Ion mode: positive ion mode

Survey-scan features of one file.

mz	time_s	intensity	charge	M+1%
277.201	431	2.5e1	-	-
110.016	431	2.1e1	-	-
557.162	432	2.6e1	-	-
156.968	432	1.6e1	-	-
111.525	432	1.0e1	-	-
497.144	432	3.0e1	-	-
498.137	433	1.0e1	-	-
184.984	433	1.1e1	-	-
112.960	433	9.9e0	-	-
598.316	433	9.1e0	-	-
297.217	434	2.1e1	-	-
201.009	434	2.1e1	-	-
114.972	434	1.7e1	-	-
258.886	434	1.3e1	-	-
143.959	434	1.3e1	-	-
182.986	435	3.3e1	-	-
241.884	436	1.9e1	-	-
112.962	436	1.9e1	-	-
111.519	437	1.6e1	-	-
139.987	438	1.9e1	-	-
186.956	439	4.3e1	-	-
158.005	439	1.1e1	-	-
110.016	439	2.9e1	-	-
149.949	439	1.2e1	-	-
165.985	441	9.7e0	-	-
201.005	442	2.7e1	-	-
169.980	442	2.4e1	-	-
139.982	443	2.3e1	-	-
140.999	443	1.4e1	-	-
111.983	444	3.4e1	-	-
182.983	444	4.2e1	-	-
258.893	444	1.5e1	-	-
113.013	444	1.0e1	-	-
156.983	445	1.4e1	-	-
117.962	445	1.4e1	-	-
433.112	445	1.1e1	-	-
473.131	446	1.8e1	-	-
127.036	446	9.1e0	-	-
154.997	447	3.5e1	-	-
258.882	447	1.3e1	-	-
